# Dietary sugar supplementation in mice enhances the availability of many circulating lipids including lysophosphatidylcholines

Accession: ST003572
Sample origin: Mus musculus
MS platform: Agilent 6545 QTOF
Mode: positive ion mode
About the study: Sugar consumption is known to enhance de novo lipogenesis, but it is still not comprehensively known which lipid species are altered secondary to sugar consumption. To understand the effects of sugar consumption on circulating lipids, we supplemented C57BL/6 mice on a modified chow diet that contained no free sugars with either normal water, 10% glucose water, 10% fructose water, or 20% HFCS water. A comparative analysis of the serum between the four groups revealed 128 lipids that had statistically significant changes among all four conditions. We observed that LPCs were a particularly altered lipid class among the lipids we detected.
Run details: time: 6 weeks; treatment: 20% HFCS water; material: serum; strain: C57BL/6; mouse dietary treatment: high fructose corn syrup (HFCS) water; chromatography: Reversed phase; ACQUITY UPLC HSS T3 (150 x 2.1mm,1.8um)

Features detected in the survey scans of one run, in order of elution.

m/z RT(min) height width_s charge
389.6 1.81 5.4e2 8 -
473.1 1.82 3.4e2 6 -
583.9 1.82 1.7e3 8 -
316.2 1.82 4.9e2 4 -
390.3 1.82 4.4e2 4 -
538.3 1.83 4.7e2 7 -
179.1 1.83 4.5e2 9 -
452.2 1.83 4.3e2 8 -
347.2 1.84 3.9e2 3 -
253.2 1.85 2.7e2 4 -
398.3 1.87 5.7e2 8 -
1078.8 1.87 5.3e2 125 -
257.2 1.87 4.0e2 4 -
193.2 1.87 1.4e3 5 1
250.2 1.87 8.4e2 7 -
248.2 1.87 6.2e2 9 -
315.1 1.87 4.1e2 2 -
748.8 1.88 1.1e3 40 -
239.2 1.88 1.0e3 4 1
274.2 1.88 9.5e2 5 -
360.3 1.88 2.5e2 3 -
175.1 1.89 1.2e3 6 -
1100.8 1.89 7.7e2 127 -
197.2 1.89 5.3e2 3 -
165.2 1.89 3.9e2 5 -
261.1 1.90 1.5e3 4 -
200.2 1.90 1.4e3 4 -
726.8 1.90 1.3e3 154 -
368.3 1.90 1.1e3 7 -
211.2 1.90 1.1e3 10 -
512.3 1.90 9.3e2 4 -
373.2 1.90 8.6e2 4 -
166.1 1.90 6.1e2 4 -
764.8 1.90 2.7e2 4 -
244.2 1.91 5.1e2 3 -
804.5 1.91 3.4e2 13 -
351.2 1.92 9.5e2 6 -
425.3 1.92 9.2e2 6 -
528.9 1.92 8.8e2 65 -
357.2 1.92 8.1e2 5 -
704.9 1.92 5.2e2 55 -
660.4 1.92 5.1e2 3 -
1276.7 1.93 5.6e2 130 -
157.1 1.94 4.7e2 9 -
231.1 1.94 3.8e2 8 -
306.3 1.94 3.3e2 4 -
433.2 1.95 1.1e3 10 -
446.2 1.96 1.4e3 4 1
490.3 1.96 1.0e3 9 -
508.2 1.96 7.7e2 6 -
622.4 1.96 6.6e2 6 -
219.2 1.96 6.3e2 5 -
811.3 1.97 1.6e3 6 -
505.3 1.97 1.4e3 5 -
407.2 1.97 7.2e2 7 -
514.4 1.97 4.9e2 11 -
623.4 1.97 4.4e2 5 -
223.2 1.97 3.1e2 8 -
1254.7 1.97 2.7e2 7 -
246.2 1.97 4.6e2 5 -
391.2 1.97 4.3e2 7 -
813.3 1.97 3.3e2 4 -
427.1 1.98 1.2e3 8 -
445.2 1.98 6.3e2 10 -
158.2 1.98 4.9e2 3 -
601.4 1.98 4.4e2 7 -
177.1 1.98 4.2e2 7 -
203.1 1.99 1.1e3 8 -
189.1 1.99 8.8e2 6 -
266.1 1.99 4.2e2 7 -
506.3 1.99 3.2e2 4 -
812.3 2.00 8.4e2 6 -
418.2 2.00 5.9e2 8 -
279.1 2.00 4.9e2 5 -
477.3 2.01 8.9e2 8 -
533.3 2.01 4.9e2 9 -
579.9 2.01 4.0e2 4 -
588.4 2.01 3.3e2 3 -
185.1 2.02 7.5e2 8 -
447.3 2.02 5.5e2 12 -
513.3 2.02 4.7e2 17 -
219.1 2.02 4.5e2 7 -
233.1 2.02 3.5e2 6 -
412.9 2.02 3.4e2 6 -
173.1 2.02 3.8e2 5 -
159.1 2.03 9.0e2 8 -
327.2 2.03 3.8e2 6 -
527.3 2.03 3.6e2 3 -
446.2 2.04 1.3e3 2 -
557.4 2.05 6.2e2 9 -
579.4 2.05 4.5e2 12 -
251.1 2.05 3.6e2 3 -
390.9 2.05 2.8e2 5 -
426.3 2.06 1.7e3 6 -
491.3 2.06 9.4e2 10 -
456.3 2.06 7.5e2 9 -
535.3 2.06 6.7e2 11 -
483.4 2.06 3.8e2 3 -
491.8 2.06 3.7e2 10 -
501.4 2.07 9.0e2 7 -
309.1 2.07 8.9e2 7 -
469.3 2.07 5.6e2 11 -
409.3 2.08 3.8e2 5 -
253.2 2.09 6.2e2 6 -
386.3 2.10 8.3e2 6 -
513.3 2.11 7.0e2 8 -
447.3 2.11 5.0e2 12 -
427.3 2.11 4.1e2 9 -
572.4 2.11 3.0e2 9 -
921.6 2.11 2.8e2 4 -
237.1 2.13 3.0e2 3 -
964.6 2.14 3.5e2 10 -
469.8 2.14 3.1e2 4 -
267.2 2.15 4.7e2 10 -
920.6 2.15 4.7e2 11 -
247.2 2.16 5.3e2 7 -
357.2 2.16 5.0e2 6 -
445.6 2.16 4.8e2 31 -
280.3 2.16 4.6e2 8 -
788.5 2.16 1.2e3 9 -
876.5 2.16 6.7e2 10 1
225.1 2.16 3.6e2 3 -
390.9 2.16 3.0e2 7 -
832.5 2.17 8.7e2 10 1
924.8 2.18 9.8e2 92 -
226.2 2.18 6.6e2 5 -
560.3 2.18 5.0e2 7 -
789.5 2.19 6.4e2 10 -
385.2 2.19 3.6e2 2 -
237.2 2.20 5.8e2 8 -
157.1 2.20 4.9e2 4 -
401.2 2.20 4.1e2 5 -
701.4 2.21 5.7e2 9 -
230.2 2.21 4.5e2 5 -
389.3 2.21 3.3e2 6 -
744.5 2.21 1.3e3 9 1
656.4 2.21 1.2e3 11 -
1342.7 2.21 2.5e2 5 -
1452.7 2.22 3.0e2 8 -
484.3 2.23 1.3e3 2 1
199.1 2.24 2.9e2 4 -
244.3 2.25 1.7e3 7 -
514.4 2.25 6.0e2 10 -
158.2 2.25 5.9e2 5 -
317.2 2.25 4.1e2 4 -
700.4 2.26 1.3e3 9 -
415.2 2.26 7.8e2 7 -
657.4 2.26 5.9e2 9 -
502.3 2.26 5.5e2 7 -
255.2 2.26 4.3e2 6 -
269.2 2.26 7.4e2 9 -
240.2 2.29 1.6e3 6 1
288.3 2.29 3.4e2 5 -
484.4 2.31 8.0e2 5 -
804.5 2.31 3.2e2 21 -
612.4 2.32 9.1e2 10 1
568.3 2.33 5.9e2 10 1
1496.6 2.33 4.3e2 39 -
515.4 2.33 3.4e2 4 -
760.5 2.33 3.2e2 21 -
725.5 2.34 6.6e2 11 -
668.5 2.34 3.8e2 16 -
588.8 2.34 3.1e2 3 -
225.2 2.34 2.8e2 4 -
498.8 2.35 1.5e3 5 -
725.0 2.35 6.4e2 14 -
550.9 2.36 1.8e3 191 -
272.3 2.36 1.4e3 3 -
996.6 2.36 4.3e2 7 1
716.4 2.36 3.1e2 4 -
303.2 2.36 3.0e2 4 -
566.8 2.36 2.7e2 6 -
499.3 2.36 9.3e2 6 -
267.2 2.36 4.8e2 10 -
285.2 2.37 5.1e2 4 -
524.3 2.37 4.7e2 8 -
668.0 2.37 4.4e2 29 -
480.3 2.37 2.7e2 3 -
272.3 2.38 1.6e3 4 -
302.2 2.38 1.3e3 7 -
186.2 2.38 3.4e2 2 -
335.2 2.39 3.4e2 11 -
254.3 2.40 5.6e2 7 -
572.4 2.40 4.8e2 13 -
409.2 2.42 1.8e3 8 1
483.6 2.43 5.8e2 26 -
256.2 2.43 3.4e2 6 -
484.0 2.44 5.4e2 23 -
256.3 2.45 5.1e2 9 -
314.2 2.45 2.6e2 4 -
184.2 2.45 4.0e2 7 -
463.2 2.45 3.5e2 3 -
616.5 2.46 1.5e3 9 1
331.1 2.46 1.1e3 7 -
321.3 2.46 5.6e2 7 -
313.2 2.47 1.4e3 7 -
431.2 2.48 9.2e2 8 1
370.3 2.48 6.7e2 4 -
412.9 2.48 3.2e2 7 -
542.4 2.49 8.9e2 9 1
379.2 2.50 1.7e3 7 1
369.2 2.50 1.0e3 8 -
1496.6 2.50 3.7e2 38 -
357.2 2.50 3.1e2 3 -
848.5 2.50 2.7e2 5 -
1254.7 2.50 2.6e2 5 -
404.2 2.51 4.4e2 6 -
269.2 2.51 3.6e2 8 -
456.3 2.52 1.4e3 7 1
393.8 2.52 9.4e2 7 -
386.2 2.52 4.6e2 6 -
395.1 2.52 4.5e2 4 -
291.2 2.52 3.4e2 6 -
357.3 2.53 5.7e2 6 -
470.3 2.53 3.6e2 6 -
394.8 2.54 5.2e2 6 -
251.2 2.54 3.3e2 3 -
786.5 2.55 4.6e2 10 -
297.2 2.55 9.0e2 15 -
394.3 2.55 4.4e2 8 -
279.2 2.55 4.4e2 21 -
256.3 2.57 5.7e2 7 -
405.1 2.58 4.1e2 6 -
566.8 2.59 3.2e2 10 -
186.2 2.60 6.0e2 6 -
251.1 2.60 5.8e2 7 -
334.3 2.60 3.9e2 7 -
251.2 2.61 8.2e2 5 -
760.5 2.61 3.7e2 5 -
487.4 2.62 9.9e2 8 1
1122.7 2.62 7.4e2 130 -
473.4 2.62 6.5e2 8 -
323.1 2.62 5.7e2 7 -
335.2 2.62 4.5e2 9 -
446.0 2.62 3.4e2 5 -
892.5 2.62 2.7e2 3 -
568.3 2.64 3.7e2 5 -
1452.7 2.64 3.5e2 7 -
515.4 2.65 3.2e2 4 -
880.8 2.65 3.1e2 5 -
804.5 2.66 3.4e2 29 -
290.3 2.70 7.2e2 9 -
534.3 2.71 3.5e2 6 -
403.3 2.71 3.2e2 6 -
484.0 2.72 2.5e2 5 -
219.1 2.73 6.7e2 25 -
414.3 2.75 5.9e2 10 -
382.3 2.75 3.5e2 8 -
674.5 2.75 7.0e2 11 1
588.8 2.75 3.6e2 32 -
600.4 2.77 5.7e2 10 -
572.9 2.78 1.7e3 216 -
335.2 2.79 3.3e2 5 -
299.2 2.80 4.3e2 5 -
386.2 2.81 5.9e2 7 -
313.1 2.82 6.9e2 9 -
515.4 2.82 4.7e2 11 -
470.3 2.83 1.8e3 7 1
413.2 2.83 4.2e2 4 -
348.3 2.84 3.3e2 3 -
848.5 2.84 2.8e2 6 -
251.1 2.84 1.2e3 6 -
323.1 2.85 1.2e3 7 -
390.9 2.86 3.9e2 9 -
214.9 2.88 2.8e2 4 -
286.3 2.89 3.1e2 5 -
410.2 2.89 4.6e2 7 -
902.8 2.90 5.9e2 133 -
760.5 2.90 4.8e2 18 -
892.5 2.90 2.6e2 6 -
302.3 2.92 9.3e2 7 -
653.9 2.92 3.7e2 7 -
323.3 2.92 3.4e2 4 -
606.3 2.94 4.6e2 7 -
675.4 2.94 4.1e2 5 -
283.2 2.94 3.1e2 4 -
295.2 2.95 7.7e2 11 -
592.3 2.95 6.8e2 9 -
716.4 2.95 2.9e2 6 -
1452.7 2.96 2.8e2 5 -
522.2 2.98 7.2e2 8 -
653.4 2.98 4.4e2 10 -
449.1 2.99 9.3e2 8 -
387.2 2.99 2.5e2 3 -
515.4 2.99 8.3e2 8 -
412.9 3.00 3.6e2 5 -
588.4 3.01 3.7e2 8 -
566.3 3.03 9.8e2 7 1
631.4 3.03 6.5e2 12 -
631.9 3.03 4.2e2 10 -
487.4 3.04 1.3e3 8 -
1298.7 3.04 6.1e2 106 -
647.4 3.04 5.1e2 5 -
609.4 3.04 8.1e2 13 -
468.3 3.04 7.8e2 7 -
609.9 3.04 5.7e2 11 -
566.9 3.04 3.5e2 4 -
587.4 3.05 9.1e2 10 -
565.9 3.07 7.1e2 12 -
515.4 3.08 1.2e3 4 1
565.4 3.08 1.0e3 13 -
502.4 3.08 7.0e2 12 -
588.8 3.08 3.5e2 9 -
581.4 3.08 6.0e2 9 -
277.2 3.08 5.9e2 22 -
258.3 3.08 3.5e2 6 -
603.9 3.08 3.4e2 4 -
184.1 3.08 3.4e2 7 -
200.2 3.08 2.6e2 3 -
603.4 3.09 4.2e2 8 -
658.5 3.10 4.4e2 11 -
399.2 3.11 8.0e2 9 -
587.9 3.11 6.7e2 12 -
219.2 3.11 5.8e2 4 -
488.4 3.11 4.6e2 14 -
732.5 3.11 4.5e2 13 -
245.2 3.11 3.9e2 5 -
486.3 3.12 9.8e2 7 -
1068.6 3.12 4.3e2 10 -
264.2 3.13 1.1e3 5 -
748.8 3.13 1.4e3 63 -
334.2 3.13 1.0e3 6 -
581.9 3.13 4.2e2 5 -
336.2 3.13 3.9e2 4 -
1024.6 3.14 6.9e2 12 -
371.3 3.14 6.1e2 3 -
559.9 3.14 3.6e2 6 -
543.8 3.15 7.0e2 12 -
372.3 3.16 6.3e2 7 -
559.4 3.16 6.1e2 9 -
980.6 3.17 8.7e2 11 1
640.9 3.17 5.8e2 11 -
268.3 3.17 5.3e2 8 -
640.4 3.18 7.9e2 6 -
566.9 3.18 2.8e2 6 -
521.3 3.18 1.2e3 12 -
500.3 3.18 7.8e2 7 -
242.9 3.18 4.8e2 83 -
1474.7 3.18 4.5e2 110 -
371.3 3.19 1.0e3 4 -
521.8 3.19 6.5e2 11 -
1320.7 3.19 4.8e2 129 -
1025.6 3.19 4.0e2 9 -
537.9 3.19 3.4e2 7 -
499.3 3.20 1.0e3 10 -
641.4 3.20 2.7e2 4 -
537.4 3.21 7.8e2 6 -
499.8 3.21 5.9e2 14 -
493.4 3.21 5.5e2 11 -
331.2 3.23 4.2e2 5 -
515.9 3.23 3.8e2 8 -
412.9 3.23 3.2e2 22 -
570.3 3.23 3.0e2 3 -
936.6 3.24 1.1e3 13 1
1452.7 3.24 2.9e2 9 -
567.4 3.27 6.3e2 8 -
477.3 3.28 7.0e2 12 -
390.9 3.28 2.9e2 4 -
471.8 3.28 3.1e2 4 -
471.3 3.31 6.5e2 12 -
566.8 3.32 2.9e2 4 -
477.8 3.33 4.1e2 12 -
892.5 3.33 1.5e3 12 1
672.4 3.33 2.4e2 4 -
748.8 3.34 1.1e3 4 -
390.9 3.34 3.0e2 2 -
880.7 3.35 4.3e2 10 -
529.4 3.35 3.2e2 8 -
1144.7 3.37 6.7e2 122 -
572.4 3.37 3.3e2 5 -
1342.7 3.38 2.7e2 5 -
449.3 3.38 5.3e2 11 -
427.3 3.38 4.2e2 6 -
1452.7 3.38 2.7e2 16 -
616.8 3.39 5.7e2 124 -
836.6 3.39 5.1e2 10 -
588.8 3.39 3.2e2 12 -
286.3 3.40 1.4e3 9 1
748.8 3.41 1.2e3 21 -
792.8 3.41 5.2e2 29 1
284.3 3.42 6.3e2 10 -
253.2 3.42 5.0e2 5 -
258.3 3.43 4.0e2 8 -
1496.6 3.43 3.7e2 22 -
528.4 3.44 3.5e2 3 -
880.8 3.44 2.9e2 5 -
792.6 3.46 7.7e2 9 -
535.3 3.46 5.4e2 19 -
200.2 3.47 3.6e2 4 -
398.3 3.48 1.5e3 12 1
535.8 3.49 3.1e2 4 -
386.2 3.50 4.3e2 5 -
717.4 3.51 7.4e2 11 -
456.3 3.51 4.2e2 6 -
749.5 3.51 4.2e2 10 -
470.3 3.51 3.1e2 7 -
300.3 3.52 4.9e2 8 -
1254.7 3.52 2.8e2 4 -
790.6 3.56 2.8e2 10 -
924.8 3.57 8.7e2 99 -
